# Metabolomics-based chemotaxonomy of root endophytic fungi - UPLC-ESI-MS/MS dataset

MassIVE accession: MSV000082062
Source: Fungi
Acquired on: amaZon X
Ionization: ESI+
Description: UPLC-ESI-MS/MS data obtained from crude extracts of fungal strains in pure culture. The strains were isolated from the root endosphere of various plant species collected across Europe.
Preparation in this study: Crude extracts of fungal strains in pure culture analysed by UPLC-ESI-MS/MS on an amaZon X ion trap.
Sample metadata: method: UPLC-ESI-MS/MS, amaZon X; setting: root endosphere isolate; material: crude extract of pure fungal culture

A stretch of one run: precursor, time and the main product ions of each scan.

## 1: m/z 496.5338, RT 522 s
strong (>30%): 460.2119 478.2051 442.2294 424.2017
medium (5-30%): 443.2310 346.1865 461.1766 425.1680 406.1552 294.1580 398.2681 264.1063 396.1956 414.2289 416.2536 268.1379 480.2382 479.3095 444.3381 295.1799 284.1966
weak (<5%): 399.1936 426.2375 358.2194 226.0877 296.0569 240.1151 344.2277

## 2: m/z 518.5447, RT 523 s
strong (>30%): 500.1714 409.1459 501.1707
medium (5-30%): 410.1659 391.1577 426.2890 485.1227 482.1673 427.0524 502.2191 445.2925
weak (<5%): 438.3318 508.1057 370.0985 490.2381 360.2562 355.1719 491.2926 369.1170 243.1780 457.1472 428.2210

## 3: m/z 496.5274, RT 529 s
strong (>30%): 460.2143 442.2048 478.1996 424.2282
medium (5-30%): 461.2186 443.2029 425.2640 346.1824 479.2254 398.2357 406.1836 462.2340 364.2204 294.1365 278.1690 416.2702 414.1930 396.2422 264.0903 280.1744 347.2137 480.2143
weak (<5%): 296.1331 432.1461 426.1880 407.1891 444.2339 362.1759

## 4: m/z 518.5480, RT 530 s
strong (>30%): 500.2126 409.1455 501.2072
medium (5-30%): 410.1627 483.2975 485.2165 411.1697 416.2346 502.1858 427.1334 499.1605 441.2492 482.1670 319.2346 490.2292 391.2107
weak (<5%): 438.2221 426.1724 486.1561 368.1457 428.2271 384.1612 398.2012 471.0062 484.2545 417.2448 348.1170 454.1398

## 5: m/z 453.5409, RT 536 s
strong (>30%): 355.1838 187.1128 212.1117
medium (5-30%): 356.1949 188.1190 213.1183 227.1712 226.1373 435.2333 225.1263 197.0810 297.2234 283.2209 436.2589 228.1396 214.1197 417.3025
weak (<5%): 437.2102 189.1120 199.0697 241.1375 171.1205 267.1458 269.2089 368.2267 253.1365 357.1954 201.0609

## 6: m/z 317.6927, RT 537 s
strong (>30%): 300.2796 282.2490
medium (5-30%): 120.0833 102.0731 270.2575 272.2754 264.2474 265.1996
weak (<5%): 252.2283 273.2748

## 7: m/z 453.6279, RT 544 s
strong (>30%): 435.2393 355.2053 437.2561 436.2129 187.0870 434.2638 242.2035 417.2585
medium (5-30%): 356.2231 175.0889 189.1485 309.1418 212.1384 227.1142 425.2277 419.2969 188.1552 327.0699 391.2374 446.8147 325.1439 333.2389 353.9187 426.2115 201.1696 373.2361 320.0552 297.1873

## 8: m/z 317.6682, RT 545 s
strong (>30%): 300.2433 171.1291 299.0917 298.2136 282.3177 120.1323 216.9232
medium (5-30%): 280.2316 269.9563 242.1915 297.9863 271.1573 254.1639 270.2383 288.0477 299.7450 199.0784 301.1050 308.0542 289.2076 260.1542 102.0826 301.9993 257.2231 304.8366 303.9130 272.0977 165.0842

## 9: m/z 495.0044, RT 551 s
strong (>30%): 184.0417 476.2972
medium (5-30%): 477.3077 460.2274 478.1746
weak (<5%): 442.2043 185.0487 424.3214 424.1216

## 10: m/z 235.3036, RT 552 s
strong (>30%): 159.1098 189.0879 191.1566 203.0491 157.0742 175.1196 147.1366 185.0629
medium (5-30%): 217.0495 176.1129 207.0864 131.1020 161.0630 119.0416 139.0257 105.1011 165.0752 117.1237 151.0949 179.0210 133.1294 174.0726 205.0977 144.0352 193.0497 215.0837
weak (<5%): 121.1419 141.9756

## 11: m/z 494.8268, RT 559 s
strong (>30%): 476.2646 184.0548 458.2318 460.2408 478.2345 442.2687 477.3051
medium (5-30%): 440.2130 424.2160 398.1584 475.2275 406.2066 414.2111 344.2138 416.2252 346.2169 422.1777 413.2156 394.2237 441.1676 294.2218 430.1623 412.2636 459.2081 264.1705 358.2040 370.1812 417.2077

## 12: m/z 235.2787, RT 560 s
strong (>30%): 159.1039 189.0891 191.1308 203.0640 175.1104 157.1193 185.0747 147.1631 176.0868
medium (5-30%): 131.1201 217.0979 207.0652 193.0813 161.0542 144.0655 151.1036 179.1101 133.1418 119.0725 139.0550 117.0816 135.0838 174.0947 165.0315
weak (<5%): 205.9997 202.0989 137.1526 205.0492

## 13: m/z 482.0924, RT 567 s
strong (>30%): 446.2598 464.2508
medium (5-30%): 447.2223 465.2435 444.2898 428.2542 410.2309 429.3272
weak (<5%): 462.2853 445.2828

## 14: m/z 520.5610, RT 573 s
strong (>30%): 184.0629 502.3178
medium (5-30%): 503.2977 185.0652
weak (<5%): 504.3477

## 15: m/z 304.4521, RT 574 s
strong (>30%): 212.2267
medium (5-30%): 280.7966 285.1406 284.2634 213.1934 286.1691 289.1981 120.1044 267.2284
weak (<5%): 287.1588 134.1120 178.0879 273.1240 276.8870 281.1196 175.1012 199.0842 250.8968 234.1599 272.7122 189.2393 235.0842 159.0153 241.1782

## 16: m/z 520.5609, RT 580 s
strong (>30%): 184.0434 502.3055 503.2833
medium (5-30%): 504.2841 185.0944 356.3587

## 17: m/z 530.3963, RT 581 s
strong (>30%): 512.2124 513.1860
medium (5-30%): 272.0565 312.0851 230.0509 316.0294 298.0327 254.9684 514.1788 301.1476
weak (<5%): 328.0754 284.0677 259.2753 495.2382 273.0478 334.2434 252.0703 256.0900 502.2313 281.0264

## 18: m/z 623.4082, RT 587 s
strong (>30%): 621.3436
medium (5-30%): 604.3041 423.2042 606.3948 477.2571 569.1233 551.1560 349.0978 369.0401 570.2621 605.2465
weak (<5%): 495.2437 577.1053 419.1886 607.0245 569.2875 578.2185 469.0803 552.1459 587.1837 579.1149 584.1062 614.6188 559.3093 424.1491 601.8419 299.1248 476.0219

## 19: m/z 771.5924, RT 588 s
strong (>30%): 741.4004 742.3636
medium (5-30%): 711.4016 712.4226 743.3746 597.1686 567.2449 753.3749 601.5024 723.3250
weak (<5%): 754.3483 537.2701 565.1884 713.3210 568.2091 595.1735 566.1924 598.2673 579.2166 596.2432 541.3383 648.2520 523.2021 551.1472 600.5188 684.3619 553.1737 609.2504

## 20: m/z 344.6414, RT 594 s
strong (>30%): 120.1147 300.3221 102.1298
medium (5-30%): 301.2602 282.3224
weak (<5%): 298.3154 244.8959 118.0473

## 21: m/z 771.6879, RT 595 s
strong (>30%): 741.3658 742.3754
medium (5-30%): 711.4156 712.4017 743.3625 567.2142 597.2294 753.3670 754.3798 723.4066
weak (<5%): 565.2081 568.2064 579.2938 537.1851 549.2485 595.1605 713.4045 541.1707 566.1589 535.2012 724.4455 539.1678 569.2479 598.1976 609.2132 375.1605 581.2182 392.1004

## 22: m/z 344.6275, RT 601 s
strong (>30%): 120.1093 300.2575 102.1000
medium (5-30%): 326.2569 244.9847 301.3162 325.1884 327.1770 298.3126 283.1561 295.1450 282.1596
weak (<5%): 118.1186 281.2406 299.1332 163.0428 277.2406 321.7739 296.0656 280.3040 154.9460 301.0931 273.1495 103.1149 316.8518 317.8665 286.1157 328.1500

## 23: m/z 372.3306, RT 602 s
strong (>30%): 354.1847 259.1712
medium (5-30%): 261.2232 355.1636 298.1808 260.1307 243.1599 241.1680 244.0745 337.1730 201.1435 139.9812 116.1318 215.2038 233.1480 205.0953 217.1356 232.2053 175.2077 330.1806 314.1716 353.2774 203.1234 231.1817 344.1245 352.3074 299.1698
weak (<5%): 257.1689

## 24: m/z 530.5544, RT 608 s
strong (>30%): 512.2249 513.1854
medium (5-30%): 272.0417 312.0148 298.0219 255.0197 230.0277 316.0066 301.1725 514.2100
weak (<5%): 216.0519 201.1510 273.0282 495.1877 309.2743 259.1839 486.1402 455.1814 403.1859 215.2078 217.0946 299.0095 502.1384 328.0456 241.1915 342.1874

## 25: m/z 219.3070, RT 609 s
strong (>30%): 203.0895
medium (5-30%): 202.1348 175.1533 121.0749 185.1156 123.1357 133.1152 146.9897 128.9864
weak (<5%): 161.0203 186.8389

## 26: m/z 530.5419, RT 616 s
strong (>30%): 512.1823 513.2073
medium (5-30%): 272.0683 312.0685 511.3063 298.0430 514.2440 489.1164
weak (<5%): 230.1027 510.3775 255.0095 315.9808 301.1526 494.3751 312.9626 336.2635 472.2200 519.2337 467.1916 384.1096 515.3327 298.9420 354.2190 259.1927 297.0268 495.3593 470.1016 216.0823

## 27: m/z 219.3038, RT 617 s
strong (>30%): 161.1642 172.9599 175.1280 119.0834 133.1469 194.9486

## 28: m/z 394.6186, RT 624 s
strong (>30%): 376.2025 180.0061 277.9568
medium (5-30%): 377.2050 339.9332 164.0052 149.0115 348.0262 297.0149 350.1091 349.0866 295.9046 351.1249 375.0476 161.9635 298.1792 340.2651
weak (<5%): 267.0237 296.1929 221.9407 242.1201 378.1988 268.1304 275.9374 337.9615 205.9822 165.0569 297.3392

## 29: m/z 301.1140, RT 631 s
strong (>30%): 241.1708 255.1915
medium (5-30%): 282.1977 245.0517 283.1746 242.2113 206.0347 284.0875 256.1796 223.0224 240.0790 272.0551
weak (<5%): 230.0170 283.3442 265.2608 187.0725 239.1205 257.2110 199.0625 159.0217 271.0895 264.1923 190.0239 190.1700 211.0787 244.2016 182.9590 146.9560

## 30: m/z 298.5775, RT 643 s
strong (>30%): 183.0896 279.1781
medium (5-30%): 280.1705 184.1367 243.1496 141.0430 261.2321 281.1631 280.3396 271.1797 252.2122
weak (<5%): 255.2406 147.0533 123.1158 189.0532 179.1470 286.8030 219.1382 240.0533 251.1469

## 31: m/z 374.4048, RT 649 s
strong (>30%): 356.1937
medium (5-30%): 346.2047 357.1770 175.1562 170.1020 200.0950 347.1573 177.1778
weak (<5%): 205.1902 184.1033 302.1536 144.0556 213.1475 231.1864

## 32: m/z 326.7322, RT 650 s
strong (>30%): 186.2391
medium (5-30%): 184.0987 309.3013
weak (<5%): 307.1302 133.0178 261.2093 266.1462

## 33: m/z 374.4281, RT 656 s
strong (>30%): 356.1689
medium (5-30%): 346.1849 357.1794 175.1503 170.1046 200.0732 177.1512 184.0995
weak (<5%): 347.1823 205.2128 189.1566 344.2017 144.0666 302.1763 231.1086

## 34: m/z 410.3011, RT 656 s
strong (>30%): 338.2019
medium (5-30%): 339.1870 321.1118 391.2041 374.1201 367.2604 162.0326 393.2007 189.9732 267.2065
weak (<5%): 187.1672 269.1782 382.1804 239.2030 383.0787 392.1163 363.1819 121.8981 151.9612 298.9969 209.0528 283.2110 361.1783 241.9873 319.1780 350.9909 373.2435 353.1154

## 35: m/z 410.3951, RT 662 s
strong (>30%): 393.2737
medium (5-30%): 338.1980 283.1838 383.2746 375.3420 391.2450 381.2808 365.3165 309.1425 392.2102 190.0352 321.1479 323.2509 229.1712 287.1586 239.1369 297.1681 373.1714 257.1463 211.1584 324.3413 285.1430 251.1188 235.1066
weak (<5%): 305.1936 341.2567 213.1564 295.1854

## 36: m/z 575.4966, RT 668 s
strong (>30%): 455.3136
medium (5-30%): 495.2989 456.3546 412.2886 411.2784 557.2664 541.3104 394.1621
weak (<5%): 496.3152 558.1822 394.3153 517.9594 413.4267 431.0532 461.2647 471.2838 556.1652 352.0553 243.1626 530.3783 538.6378 540.5005 555.6028 349.2421 238.9976 548.3878 211.2353 531.0846

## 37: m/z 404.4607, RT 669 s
strong (>30%): 386.2215
medium (5-30%): 368.1892 241.1556 387.1927 355.1525 354.2280 259.1810 372.2055 242.2256 369.2429
weak (<5%): 328.1975 128.1160 336.2245 239.1695 257.1764 217.2302 330.1948

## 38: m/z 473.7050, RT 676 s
strong (>30%): 454.2444 455.2081 432.1096 413.1746 464.2593 428.2127 374.2651 457.3167 393.1184 430.1177 427.3004 385.2720 437.3064
medium (5-30%): 454.8436 349.1416 433.2145 426.9541 425.2098 399.0946 329.0941 251.9934 366.3969 452.1172 439.2400 369.1783 416.1086 133.0957 449.7740

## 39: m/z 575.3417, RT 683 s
strong (>30%): 393.2950
medium (5-30%): 411.3034 394.2826 412.4049 573.2985 556.2257 556.4299 305.9803
weak (<5%): 510.3412 236.1119 531.4131 463.1474 395.3466 304.0491 483.8656 503.0683 345.1998 540.1620 558.1439 481.7422 188.1032 515.2939 557.1273 531.2471 538.3364 184.0843 316.1858 331.1199

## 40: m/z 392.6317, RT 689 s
strong (>30%): 172.0823 174.0592 268.1942 266.1118 131.0668 145.0786 133.1162 159.1009 173.1361 252.1702 161.1243 201.1144 267.1755
medium (5-30%): 120.1095 157.1032 377.3035 132.0742 363.3988 226.0704 249.1235 215.1602 135.0374 375.2371 223.1457 146.1038 335.1641 187.0049 144.0418

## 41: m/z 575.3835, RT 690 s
strong (>30%): 393.1789 558.2512 556.2588
medium (5-30%): 395.3301 394.3633 411.3599 483.1612 538.2707 461.2120 529.7092 497.2229 499.0716 504.1812 527.6480 256.0405 555.9229 278.1157 552.3116 564.6336 460.1783 498.2102 553.9601 557.2891 470.8968 524.2434 395.7178 512.8352 541.3394

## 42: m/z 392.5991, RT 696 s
strong (>30%): 172.1496 173.0973 268.1226 373.2317 161.0203 187.1320
medium (5-30%): 308.1370 321.0960 267.1984 174.1677 176.0499 249.1342 374.2683 213.0604 363.3332 197.0630 145.0570 238.1936 133.0340 252.1358 155.0318 142.0785 201.1194 157.0649 147.0576 215.1562 362.1208 159.0390

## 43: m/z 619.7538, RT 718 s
strong (>30%): 390.1352 391.2346 575.3846 389.2549 601.0770 601.2827 574.5231 393.1794 618.2048 603.3531 282.2278 545.2375 583.8376 583.3690 490.3631 437.1081 419.1155 555.1852
medium (5-30%): 506.2276 520.8344 610.2404 387.1833 378.3542 489.3694 544.2106 509.0842 299.0529 574.1171

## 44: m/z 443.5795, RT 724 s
strong (>30%): 425.2844 423.3414 427.2301 424.3701
medium (5-30%): 409.3100 426.3299 407.2297 399.2828 397.1667 379.3902 373.2149 319.1384 303.1512 199.1208 261.0531 415.3038 371.2003 413.4214 283.1403 239.1717 344.1777 414.4019 382.3372 405.2115 424.8923 317.2084 377.2238 197.1402

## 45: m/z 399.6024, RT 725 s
strong (>30%): 381.3210 379.2500 350.2668
medium (5-30%): 362.2607 380.2837 381.9551 377.4091 309.2567 383.1801 287.1201 380.7856 340.2094 137.1301 227.0605 343.3032 301.2242 311.1449 217.9792 252.0841 191.1173 313.1706 160.0833 358.1390 298.2094 382.2603 382.4558 387.2119 312.2388

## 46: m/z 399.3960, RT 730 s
strong (>30%): 379.3637 381.1826 380.2859 313.2414 308.1535 329.1148 312.1526 310.2219 382.3698 381.4258 309.2135 364.0608
medium (5-30%): 210.1083 295.0929 307.1675 308.9912 326.7751 355.2284 300.1863 327.3762 272.2087 363.2074 243.1455 380.4545 387.1024 213.1462 350.3314 253.2580

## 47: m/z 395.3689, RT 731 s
strong (>30%): 377.3077 311.2124 269.1747 293.1645
medium (5-30%): 378.3257 251.1155 307.2195 312.2247 271.1880 325.2234 294.1960 283.1755 297.1635 253.1452 337.2698 376.2928 308.1899 241.1911 215.1279
weak (<5%): 265.1573 185.1627 223.1372 237.1764 268.2279 309.2962 285.2169 336.1408 227.1236

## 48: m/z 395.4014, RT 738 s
strong (>30%): 228.2681 377.2979 375.2633 311.2464 269.2224 376.2585
medium (5-30%): 293.2268 307.2256 267.0969 378.2982 251.1512 268.1104 253.1630 270.1309 226.2015 309.1634 295.1509 237.0919 365.2985 312.1949 145.1336 212.2656 227.0840 354.0192 285.3024 339.1146 323.2292 235.0356

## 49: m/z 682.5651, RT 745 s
strong (>30%): 568.2550 353.2133 569.2200 351.1957 515.8479 596.2279 515.3351
medium (5-30%): 482.2162 483.1564 408.1669 516.2775 647.4183 680.4860 484.1936 646.3870 398.1418 663.2897 664.4120 570.2310 598.2117 665.4022 597.2151 284.1334 439.2642 672.6585 498.2941 550.3028 427.2120

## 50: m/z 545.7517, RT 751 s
strong (>30%): 526.4317 504.0039 339.0035 527.4277 431.2106 418.1781 447.2406 523.2903 490.2861 338.0387 271.2719 441.1796 313.2410
medium (5-30%): 337.1271 399.0844 529.3525 505.0930 526.8267 508.8040 411.0558 528.2391 348.0895 340.0940 483.2179 491.9931 192.8043 361.1780 349.1303

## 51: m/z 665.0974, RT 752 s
strong (>30%): 334.1335 335.1447
medium (5-30%): 663.3292 607.3315 646.2970 621.3719 645.2581 311.2289 336.1038 621.9001 332.0547 647.4868 552.3029 330.0892 654.8872 285.9385 654.3013 551.0775 647.9918
weak (<5%): 333.0762 357.2908 530.0012 356.8677 627.0457 551.3363 608.3325 305.0220 544.1874
